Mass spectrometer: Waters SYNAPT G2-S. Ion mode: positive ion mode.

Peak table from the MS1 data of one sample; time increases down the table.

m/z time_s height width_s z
299.109 116 3.0e3 21 -
251.102 116 3.0e3 29 -
333.116 119 1.3e5 17 -
190.050 119 1.1e5 17 -
211.058 119 1.0e5 12 -
151.040 119 9.0e4 12 -
319.136 119 6.4e4 21 -
385.147 119 6.4e4 17 1
316.176 119 5.6e4 17 -
162.055 119 4.3e4 17 -
281.113 119 2.2e4 20 1
309.142 119 1.7e4 12 -
258.113 119 1.2e4 25 -
235.108 119 1.1e4 21 -
176.071 119 1.1e4 17 -
123.045 119 9.8e3 21 -
352.103 119 8.7e3 25 -
281.149 119 8.4e3 12 -
267.133 119 8.4e3 16 -
567.131 119 7.7e3 17 -
423.090 119 6.6e3 29 -
377.084 119 5.2e3 17 -
197.080 119 4.8e3 24 -
236.092 119 4.3e3 32 -
283.077 119 3.8e3 16 -
269.150 119 3.7e3 29 -
262.107 119 3.7e3 24 -
366.118 119 3.6e3 21 -
339.070 119 3.6e3 20 -
369.116 119 3.0e3 45 -
147.045 123 1.9e4 16 -
346.222 123 1.9e4 24 1
272.093 123 1.7e4 12 1
153.055 123 1.7e4 16 -
317.120 123 1.5e4 21 -
165.054 123 1.5e4 16 -
209.128 123 1.2e4 21 -
197.129 123 1.1e4 21 -
194.081 123 8.9e3 21 -
338.087 123 8.7e3 17 -
259.115 123 8.2e3 12 -
210.113 123 7.6e3 24 -
125.060 123 7.2e3 29 -
193.050 123 6.6e3 24 -
387.162 123 6.4e3 29 -
195.064 123 6.2e3 16 -
261.124 123 5.6e3 21 -
427.157 123 5.2e3 21 -
403.157 123 5.1e3 38 -
425.142 123 5.0e3 21 -
152.071 123 4.9e3 46 -
252.086 123 4.6e3 29 -
411.126 123 4.2e3 16 1
151.076 123 3.9e3 37 -
119.050 123 3.6e3 24 -
163.039 123 3.0e3 49 -
197.093 128 1.2e4 24 -
365.084 128 1.2e4 21 -
393.079 128 1.2e4 22 1
232.097 128 8.9e3 25 -
149.060 128 5.2e3 24 -
116.071 128 5.1e3 33 -
227.126 128 4.8e3 38 -
409.110 128 4.5e3 34 1
254.101 128 4.4e3 25 -
327.141 128 4.4e3 29 -
276.085 128 4.1e3 21 -
192.066 128 3.8e3 16 -
251.090 128 3.4e3 37 -
227.140 128 3.3e3 24 -
395.095 131 1.1e5 22 1
219.063 131 3.5e4 22 -
255.103 131 2.4e4 21 -
276.126 131 1.3e4 17 -
401.142 131 1.2e4 17 -
342.191 131 1.1e4 22 -
439.157 131 1.1e4 33 1
137.060 131 1.1e4 24 -
207.065 131 1.0e4 22 -
225.073 131 9.2e3 17 -
423.126 131 9.1e3 12 -
179.071 131 9.0e3 25 -
383.131 131 8.0e3 63 1
237.074 131 7.9e3 58 -
134.061 131 7.4e3 33 -
379.100 131 7.1e3 21 -
407.095 131 6.9e3 13 -
181.086 131 6.6e3 17 -
231.063 131 5.7e3 25 -
164.071 131 5.7e3 22 -
163.076 131 5.4e3 22 -
235.059 131 5.4e3 29 -
225.124 131 4.7e3 22 -
311.146 131 4.2e3 34 -
135.081 131 4.1e3 25 -
313.126 131 3.8e3 21 -
227.090 131 3.7e3 37 -
209.116 131 3.5e3 33 -
223.133 131 3.2e3 34 -
130.051 136 1.3e6 13 -
265.119 136 8.0e5 29 -
248.092 136 2.3e5 13 -
118.066 136 2.0e5 13 -
136.076 136 1.8e5 25 -
129.067 136 1.6e5 13 -
247.108 136 1.3e5 25 -
147.077 136 8.6e4 22 -
219.113 136 4.0e4 25 -
220.097 136 2.8e4 13 -
300.181 136 8.9e3 17 -
145.029 136 5.9e3 25 -
437.142 140 2.7e5 13 1
283.115 140 7.2e4 25 -
202.048 140 4.1e4 22 -
241.105 140 1.1e4 54 -
243.134 140 1.1e4 24 -
397.111 140 7.2e3 37 -
467.189 140 6.8e3 29 -
293.100 140 6.5e3 17 -
175.112 140 6.2e3 17 -
105.071 140 6.0e3 21 -
180.066 140 5.2e3 17 -
326.197 140 4.7e3 25 -
395.131 140 4.0e3 17 -
251.139 140 3.7e3 41 -
359.132 140 3.5e3 49 -
441.173 140 3.1e3 41 -
425.178 145 8.8e3 24 -
316.212 145 7.8e3 16 -
107.050 145 6.6e3 29 -
435.090 145 6.1e3 12 -
350.087 145 6.0e3 29 -
285.131 145 6.0e3 45 -
274.070 145 4.7e3 25 -
223.059 145 3.5e3 46 -
385.111 145 3.4e3 45 -
391.100 148 5.2e4 17 1
302.196 148 4.1e4 25 1
177.055 148 3.5e4 37 -
381.117 148 1.3e4 17 -
266.101 148 9.0e3 37 -
367.136 148 7.9e3 17 -
309.132 148 4.8e3 37 -
235.132 148 4.8e3 20 -
269.136 148 4.7e3 33 -
335.074 148 4.1e3 25 -
280.118 148 3.4e3 53 -
369.152 152 5.2e4 20 -
135.045 152 3.7e4 16 -
146.061 152 3.3e4 16 -
239.089 152 2.5e4 16 -
451.121 152 2.4e4 16 -
225.111 152 2.0e4 16 1
355.100 152 5.6e3 16 -
263.090 152 5.4e3 20 -
377.085 152 5.0e3 12 -
205.087 152 4.1e3 29 -
279.085 152 3.9e3 34 -
493.132 152 3.6e3 12 -
463.122 152 3.1e3 29 -
393.118 152 3.0e3 42 -
249.111 152 3.0e3 63 -
211.145 157 4.3e4 17 -
387.126 157 6.0e3 17 -
307.079 160 1.7e5 17 -
374.085 160 9.4e4 13 -
199.022 160 7.5e4 17 -
130.066 160 3.0e4 13 -
330.228 160 2.1e4 17 1
451.194 160 2.1e4 17 1
328.212 160 1.5e4 24 1
236.092 160 8.6e3 25 -
177.128 160 7.0e3 17 -
190.087 160 6.6e3 20 -
260.091 160 5.3e3 29 -
249.075 160 3.4e3 49 -
121.066 160 3.0e3 25 -
121.029 165 6.7e4 25 -
232.986 165 6.1e4 13 -
206.080 165 1.2e4 17 -
151.076 165 9.6e3 17 -
109.065 165 8.3e3 17 -
193.086 165 8.2e3 17 -
290.101 165 7.6e3 25 -
179.987 165 4.2e3 13 -
344.207 169 4.3e4 20 1
191.071 169 1.6e4 17 -
397.111 169 1.4e4 20 1
285.116 169 1.2e4 34 -
483.147 169 8.3e3 32 -
163.008 169 6.0e3 17 -
285.185 169 5.8e3 20 -
307.098 169 4.6e3 17 -
208.095 173 6.3e4 24 -
279.132 173 4.9e4 20 -
399.126 173 3.1e4 15 -
223.095 173 1.3e4 15 -
230.078 173 9.4e3 20 -
316.212 173 8.3e3 20 -
407.094 173 8.1e3 20 -
221.079 173 7.3e3 15 -
227.126 173 6.4e3 25 -
471.220 173 6.3e3 25 -
597.179 173 4.0e3 20 -
299.091 173 4.0e3 20 -
307.115 173 3.5e3 15 -
239.089 177 1.6e4 12 -
451.194 177 9.8e3 17 -
207.101 177 4.8e3 63 -
265.106 177 3.4e3 44 -
120.082 177 3.2e3 20 -
330.228 180 1.2e4 20 -
323.158 180 6.6e3 24 -
423.162 180 5.3e3 24 -
209.079 180 5.0e3 15 -
123.081 180 3.6e3 20 -
395.132 180 3.4e3 24 -
469.168 180 3.0e3 15 -
229.121 180 3.0e3 32 -
261.110 185 2.9e5 17 -
203.107 185 7.7e4 25 -
191.071 185 7.6e4 13 -
157.102 185 4.4e4 17 -
175.112 185 1.8e4 17 -
267.121 185 9.4e3 17 -
163.076 185 8.8e3 17 -
463.157 185 8.3e3 17 -
129.070 185 7.4e3 17 -
393.116 185 6.7e3 17 -
117.070 185 6.4e3 17 -
240.091 185 5.8e3 17 -
141.070 185 5.3e3 20 -
119.086 185 4.5e3 17 -
128.063 185 3.0e3 17 -
115.055 185 3.0e3 17 -
387.162 189 1.7e4 20 -
427.157 189 1.1e4 17 1
235.058 189 8.5e3 17 -
225.111 189 8.0e3 37 -
291.132 189 7.6e3 21 -
449.178 189 7.0e3 17 -
327.105 189 6.1e3 20 -
385.147 194 1.7e4 17 1
209.116 194 3.2e3 28 -
253.106 194 3.2e3 37 -
287.147 194 3.0e3 24 -
336.144 197 3.4e4 25 -
345.152 197 2.8e4 25 -
437.141 197 4.9e3 28 1
332.243 202 2.6e4 20 -
407.095 202 7.8e3 25 -
135.044 202 6.6e3 20 -
239.126 202 3.7e3 20 -
221.079 205 3.0e4 20 -
407.167 205 1.5e4 25 -
462.233 205 8.1e3 20 1
135.081 205 6.3e3 17 -
411.199 205 4.8e3 17 -
305.136 205 3.6e3 37 -
170.061 209 3.8e4 20 -
385.147 209 2.4e4 15 1
302.196 209 2.1e4 20 -
437.113 209 8.3e3 37 -
328.212 209 7.5e3 20 -
199.022 209 6.6e3 15 -
209.116 209 6.0e3 15 -
151.076 209 3.8e3 15 -
267.122 214 9.9e3 17 -
433.110 214 6.9e3 17 1
326.196 214 4.0e3 29 -
421.147 217 1.7e6 25 1
363.144 217 5.0e5 17 1
159.118 217 2.9e5 22 1
819.303 217 1.3e5 17 1
381.154 217 7.8e4 17 1
130.066 217 3.9e4 25 -
345.133 217 3.5e4 17 1
383.131 217 2.5e4 17 -
403.136 217 2.5e4 17 -
299.128 217 2.2e4 17 1
835.269 217 2.0e4 22 1
400.128 217 2.0e4 17 2
210.055 217 2.0e4 17 2
281.118 217 1.9e4 17 -
219.060 217 1.9e4 17 -
327.123 217 1.8e4 17 -
377.091 217 1.8e4 17 1
483.147 217 1.7e4 17 -
271.133 217 1.5e4 17 -
253.123 217 1.2e4 22 -
317.138 217 9.1e3 25 1
201.128 217 8.2e3 17 -
265.122 217 7.0e3 22 -
394.034 217 6.8e3 29 1
171.118 217 6.1e3 17 -
128.063 217 5.9e3 29 -
172.976 217 5.2e3 17 -
303.091 217 4.8e3 17 -
477.136 217 4.0e3 17 -
263.106 217 3.2e3 22 -
247.133 217 3.0e3 17 -
207.101 217 3.0e3 17 -
275.128 222 1.2e4 25 -
275.090 222 9.3e3 32 -
259.095 222 8.6e3 17 -
319.062 222 5.7e3 20 -
118.066 222 5.4e3 17 -
233.117 222 3.0e3 22 -
245.115 226 2.6e5 12 1
205.123 226 9.5e4 12 -
163.076 226 5.0e4 12 -
617.216 226 4.1e4 17 -
117.071 226 3.7e4 20 1
418.138 226 3.1e4 20 1
416.191 226 2.5e4 17 -
443.129 226 1.5e4 25 1
261.080 226 1.4e4 17 -
407.167 226 1.4e4 17 -
841.284 226 1.2e4 20 -
107.050 226 1.1e4 12 -
452.076 226 9.4e3 17 1
147.081 226 8.8e3 20 -
131.086 226 8.8e3 20 -
409.133 226 8.8e3 17 -
177.092 226 8.2e3 17 -
119.086 226 7.2e3 20 -
273.076 226 6.6e3 17 -
129.070 226 6.3e3 25 -
357.100 226 5.5e3 24 -
201.049 226 5.3e3 20 -
267.097 226 5.1e3 20 -
303.054 226 3.3e3 24 -
419.101 226 3.2e3 25 1
421.113 226 3.1e3 22 -
183.117 226 3.0e3 17 -
217.089 226 3.0e3 20 -
355.172 226 3.0e3 20 -
185.116 230 1.1e4 20 -
251.126 230 3.8e3 20 -
177.128 234 2.5e4 17 -
833.280 234 8.5e3 17 1
395.133 242 1.8e5 17 1
191.107 242 1.4e5 25 1
847.260 242 8.3e4 17 1
226.049 242 2.5e4 20 2
377.123 242 2.4e4 20 1
317.070 242 1.8e4 20 1
359.112 242 1.7e4 17 1
417.115 242 1.2e4 29 1
391.070 242 1.0e4 20 -
328.212 242 9.8e3 13 -
331.118 242 8.1e3 20 1
457.108 242 8.1e3 41 1
265.104 242 6.9e3 17 -
159.039 242 5.6e3 25 -
303.122 242 4.9e3 17 1
433.080 242 4.8e3 20 -
203.047 242 4.6e3 20 -
349.128 242 4.5e3 25 1
844.252 242 3.8e3 29 -
358.049 242 3.4e3 25 -
313.108 242 3.2e3 20 -
141.019 242 3.2e3 45 -
229.054 242 3.2e3 29 -
435.126 251 1.1e6 25 1
293.147 251 3.7e5 13 -
259.094 251 2.9e5 13 1
219.102 251 1.5e5 13 1
421.146 251 1.4e5 17 1
271.165 251 1.1e5 13 -
430.172 251 4.5e4 13 1
311.148 251 3.7e4 12 1
177.128 251 3.5e4 13 1
245.115 251 3.3e4 13 -
145.102 251 3.1e4 22 1
451.096 251 3.0e4 29 1
254.139 251 2.7e4 13 -
130.050 251 2.2e4 17 -
163.076 251 2.0e4 13 -
129.067 251 1.4e4 13 -
797.252 251 1.3e4 25 -
173.097 251 1.3e4 25 1
135.117 251 1.1e4 22 -
849.245 251 1.1e4 13 -
237.112 251 1.1e4 17 -
265.143 251 1.0e4 20 -
638.185 251 1.0e4 22 2
505.240 251 9.9e3 22 -
115.055 251 7.6e3 22 -
107.086 251 7.4e3 29 -
107.050 251 7.1e3 17 -
119.086 251 6.8e3 17 -
153.128 251 6.7e3 29 -
295.152 251 5.6e3 17 -
247.133 251 5.6e3 17 -
223.133 251 5.1e3 22 -
281.076 251 5.0e3 20 -
283.153 251 5.0e3 20 -
432.619 251 4.5e3 17 -
217.044 251 4.3e3 29 -
